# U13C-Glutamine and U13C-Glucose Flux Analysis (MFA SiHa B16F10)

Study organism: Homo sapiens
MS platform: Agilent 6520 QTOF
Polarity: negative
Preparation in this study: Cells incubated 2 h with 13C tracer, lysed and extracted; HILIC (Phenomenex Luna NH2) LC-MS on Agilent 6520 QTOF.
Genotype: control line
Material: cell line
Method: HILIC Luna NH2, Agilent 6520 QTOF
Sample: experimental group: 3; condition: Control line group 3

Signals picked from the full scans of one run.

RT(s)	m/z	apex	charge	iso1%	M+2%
385	227.200	2.0e3	-	-	-
385	352.146	1.7e3	-	-	-
385	598.305	1.6e3	-	-	-
385	139.984	1.0e3	-	-	-
386	698.512	3.0e3	-	-	-
386	182.046	2.2e3	-	-	-
386	263.019	1.3e3	-	-	-
386	378.147	1.1e3	-	-	-
387	774.543	3.7e3	-	-	-
387	220.055	1.0e3	-	-	-
388	249.029	1.9e3	-	-	-
388	275.107	1.4e3	-	-	-
389	844.587	1.3e3	-	-	-
390	247.042	2.3e3	-	-	-
390	170.043	1.1e3	-	-	-
391	239.073	1.3e3	-	-	-
392	442.181	1.7e3	-	-	-
392	388.128	1.1e3	-	-	-
392	367.242	1.1e3	-	-	-
392	291.109	1.1e3	-	-	-
394	117.070	1.7e3	-	-	-
394	359.119	1.2e3	-	-	-
394	803.587	1.1e3	-	-	-
395	193.060	3.1e3	-	-	-
395	165.061	2.3e3	-	-	-
395	413.169	2.3e3	-	-	-
395	833.519	1.4e3	-	-	-
395	157.085	1.2e3	-	-	-
396	728.524	1.6e3	-	-	-
397	229.093	2.4e3	-	-	-
399	174.059	3.2e3	-	-	-
399	318.099	2.0e3	-	-	-
399	279.080	1.3e3	-	-	-
399	571.285	1.1e3	-	-	-
399	147.046	1.1e3	-	-	-
400	136.936	2.7e3	-	-	-
400	599.500	1.8e3	-	-	-
400	177.041	1.7e3	-	-	-
400	601.317	1.2e3	-	-	-
401	574.297	1.2e3	1	37	-
